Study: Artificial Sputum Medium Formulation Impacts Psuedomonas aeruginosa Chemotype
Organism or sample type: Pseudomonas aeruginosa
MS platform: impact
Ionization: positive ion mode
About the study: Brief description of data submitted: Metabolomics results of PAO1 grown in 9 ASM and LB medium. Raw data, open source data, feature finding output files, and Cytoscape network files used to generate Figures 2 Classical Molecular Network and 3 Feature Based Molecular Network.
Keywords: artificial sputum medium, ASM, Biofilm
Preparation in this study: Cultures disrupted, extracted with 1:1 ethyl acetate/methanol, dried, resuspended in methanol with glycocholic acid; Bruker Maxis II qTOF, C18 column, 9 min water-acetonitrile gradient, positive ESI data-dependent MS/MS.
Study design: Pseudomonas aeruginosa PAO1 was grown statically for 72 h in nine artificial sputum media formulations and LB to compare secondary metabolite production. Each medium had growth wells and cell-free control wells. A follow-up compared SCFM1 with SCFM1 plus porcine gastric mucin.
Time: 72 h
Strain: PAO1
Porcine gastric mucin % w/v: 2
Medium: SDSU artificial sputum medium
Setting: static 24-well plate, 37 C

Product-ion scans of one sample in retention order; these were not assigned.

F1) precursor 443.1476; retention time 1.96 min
108.0443;9%
124.0853;10%
152.0572;5%
156.0089;4%
186.0325;16%
187.0317;5%
188.0269;3%
204.0398;3%
233.0673;100%
234.0706;15%
254.1031;6%
318.0662;3%
441.1419;14%
443.1466;4%

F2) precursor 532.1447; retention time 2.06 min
81.0330;5%
86.0980;5%
100.0759;5%
112.0503;100%
113.0528;13%
122.0262;5%
128.0891;4%
136.0606;10%
181.0632;4%
193.0571;7%
212.0728;5%
226.0896;8%
261.0175;5%
444.7181;5%

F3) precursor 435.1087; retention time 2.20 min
81.0351;9%
113.0534;5%
129.1051;6%
136.0616;100%
137.0669;17%
141.1044;5%
159.0973;14%
185.1106;6%
200.0447;6%
226.1324;6%
242.0372;6%
256.0811;5%
258.9183;5%
351.8423;5%

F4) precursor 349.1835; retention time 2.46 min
98.0625;7%
98.9734;6%
112.0497;7%
141.1061;13%
152.0581;12%
158.9943;7%
160.9936;14%
170.0467;8%
172.1285;6%
174.0568;7%
198.1232;6%
273.0693;6%
286.8902;8%
349.1828;100%

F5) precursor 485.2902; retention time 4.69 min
158.0796;9%
199.1462;12%
209.1302;13%
213.1635;12%
225.1635;7%
227.1426;22%
227.1813;7%
319.2416;22%
337.2505;49%
338.2558;8%
412.2843;100%
413.2864;31%
430.2929;14%
470.2892;8%

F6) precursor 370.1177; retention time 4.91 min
82.0409;8%
97.1029;9%
162.0548;49%
174.0543;73%
175.0582;8%
181.0738;9%
197.0696;91%
198.0751;11%
199.0791;8%
209.0694;100%
210.0726;31%
211.0735;8%
352.1113;21%
370.1215;9%

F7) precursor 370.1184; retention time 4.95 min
162.0548;44%
163.0577;11%
174.0539;87%
175.0589;15%
181.0730;5%
197.0692;100%
198.0739;19%
209.0706;97%
210.0730;14%
253.1108;6%
296.1347;6%
352.1078;21%
353.1056;7%
370.1226;9%

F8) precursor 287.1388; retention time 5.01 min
119.0173;6%
148.0473;6%
159.0668;27%
174.8803;6%
175.0143;68%
175.0616;8%
176.0202;7%
186.0885;7%
212.1034;10%
225.1491;8%
231.0776;10%
268.0957;100%
269.1024;7%
270.1830;69%

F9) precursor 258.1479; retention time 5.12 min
98.9745;100%
155.9728;8%
158.0667;8%
159.0056;9%
159.0691;40%
172.0752;14%
183.0682;10%
184.0743;46%
185.0874;8%
188.0736;8%
198.0908;74%
199.0948;16%
226.1233;10%
258.1483;83%

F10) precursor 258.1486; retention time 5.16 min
98.9752;70%
158.0605;34%
159.0665;20%
162.0527;14%
172.0756;24%
174.0518;9%
175.0614;14%
183.0652;12%
184.0756;36%
185.0816;11%
186.0552;14%
198.0903;100%
212.1055;14%
258.1475;77%

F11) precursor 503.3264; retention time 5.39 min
210.0808;2%
236.0953;3%
242.1526;5%
244.1681;100%
245.1715;17%
260.1629;78%
261.1675;10%

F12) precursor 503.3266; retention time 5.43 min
135.1286;8%
182.0818;9%
210.0808;19%
211.0865;11%
212.0903;15%
236.0936;32%
237.1004;11%
244.1685;100%
245.1691;24%
251.1167;7%
260.1645;91%
261.1653;9%
295.2297;17%
449.2419;16%

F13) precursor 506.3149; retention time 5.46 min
111.0820;6%
147.1273;7%
210.0797;42%
212.0918;16%
213.0991;9%
236.0927;13%
249.0859;7%
250.1096;10%
277.2144;11%
295.2299;8%
449.2423;13%
491.2903;11%
492.2942;11%
506.3147;100%

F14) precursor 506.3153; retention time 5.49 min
135.1213;10%
182.0851;12%
197.0714;10%
210.0782;43%
211.0849;13%
212.0924;12%
236.0935;12%
250.1092;10%
251.1212;7%
277.2180;7%
295.2241;14%
449.2452;18%
450.2457;7%
506.3159;100%

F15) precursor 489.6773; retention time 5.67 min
268.0956;26%
269.0978;7%
280.0616;5%
298.0733;7%
305.0807;20%
314.0851;16%
319.0953;33%
328.1010;29%
333.1110;100%
334.1136;13%
342.1170;61%
343.1205;6%
412.1062;8%
489.6773;14%

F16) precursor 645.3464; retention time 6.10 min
89.0612;6%
211.1310;5%
313.2749;6%
315.1032;34%
353.2323;42%
354.2271;10%
473.7188;4%
475.2168;9%
499.2882;21%
502.1875;5%
592.1856;4%
625.2490;5%
629.4583;7%
645.3484;100%

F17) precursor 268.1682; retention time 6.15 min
120.0423;12%
130.0664;10%
145.0518;12%
158.0605;15%
159.0687;47%
172.0742;15%
183.0659;32%
184.0757;30%
196.0758;22%
197.0812;20%
198.0902;10%
210.0916;58%
211.0970;36%
268.1680;100%

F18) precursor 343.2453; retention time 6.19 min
83.0867;3%
86.0985;4%
97.1008;4%
133.0652;2%
155.1427;3%
184.2039;4%
186.0942;3%
186.2187;7%
187.2254;5%
244.9415;2%
250.1725;3%
263.1153;2%
341.3665;3%
343.2446;100%

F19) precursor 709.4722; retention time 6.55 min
89.0638;2%
97.0644;1%
113.0634;2%
180.0775;1%
193.0073;1%
203.1003;1%
247.0946;1%
298.2051;1%
338.6622;1%
463.1521;1%
473.2627;2%
536.0184;1%
567.4249;2%
709.4717;100%

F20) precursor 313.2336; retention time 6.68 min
79.0530;4%
81.0712;4%
109.1030;4%
141.0220;4%
159.1136;3%
175.0621;9%
178.1226;3%
186.0520;3%
198.0882;5%
202.0874;4%
210.0820;7%
253.1723;5%
268.1021;4%
313.2339;100%

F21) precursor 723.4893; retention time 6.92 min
179.0353;1%
184.0728;1%
196.1740;1%
245.1185;1%
249.1080;1%
266.1654;1%
297.1323;1%
324.2350;1%
325.1335;1%
378.1685;1%
419.3542;1%
421.2397;1%
448.7081;1%
723.4877;100%

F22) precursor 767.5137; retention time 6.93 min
96.0479;2%
137.0588;2%
146.0941;2%
164.0102;2%
228.0685;2%
253.1547;2%
254.0473;2%
326.3788;3%
392.1833;2%
403.6642;2%
421.2389;4%
628.2441;2%
702.0856;2%
767.5142;100%

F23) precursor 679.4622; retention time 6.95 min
143.1069;1%
276.9525;1%
302.1763;1%
319.2281;1%
337.7530;1%
342.1625;1%
391.7687;1%
421.2378;1%
433.1352;1%
466.2750;1%
488.5361;1%
561.3887;1%
677.4047;1%
679.4601;100%

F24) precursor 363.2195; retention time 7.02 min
62.9895;2%
71.0869;9%
73.0287;11%
85.1011;3%
105.0001;100%
106.9963;4%
159.0088;3%
177.0216;10%
184.2060;7%
187.2257;2%
324.3625;3%
326.3716;2%
361.3438;3%

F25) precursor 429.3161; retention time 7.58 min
98.9829;4%
145.0759;4%
158.1518;5%
179.1048;7%
205.1154;4%
215.1308;4%
254.0444;4%
296.1508;4%
311.2956;38%
312.2979;6%
322.2101;4%
327.0756;5%
366.3040;10%
429.3210;100%

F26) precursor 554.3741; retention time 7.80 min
118.0900;5%
130.0512;5%
137.0570;4%
210.0819;6%
260.1588;4%
311.3030;4%
331.2099;5%
356.2652;5%
373.2376;5%
407.2795;17%
408.2787;10%
447.3420;4%
529.3649;4%
554.3738;100%

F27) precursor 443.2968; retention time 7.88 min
97.0673;3%
107.0490;2%
107.0850;2%
129.0945;2%
155.0765;2%
179.0333;2%
189.1661;2%
195.0771;2%
226.9481;2%
248.0878;2%
271.0910;2%
344.2153;2%
424.3168;3%
443.2962;100%

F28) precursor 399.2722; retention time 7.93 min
81.0713;3%
121.1048;4%
148.0974;4%
149.1334;6%
176.0527;3%
192.0787;4%
195.9736;4%
250.2301;4%
254.2835;4%
264.1609;4%
283.2670;6%
297.3012;4%
382.3904;3%
399.2714;100%

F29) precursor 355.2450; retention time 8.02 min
71.0483;7%
81.0344;7%
84.0783;7%
95.0885;12%
104.9954;6%
137.0940;6%
156.8797;7%
179.1009;6%
198.0191;10%
199.1087;6%
201.1329;6%
207.0999;8%
256.9662;6%
355.2454;100%

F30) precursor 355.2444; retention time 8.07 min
110.0177;9%
125.0571;6%
151.0751;8%
154.1583;6%
176.0692;7%
179.0835;6%
185.0076;7%
195.1761;8%
210.0759;6%
212.1371;6%
214.2566;9%
273.2232;7%
276.1585;7%
355.2435;100%
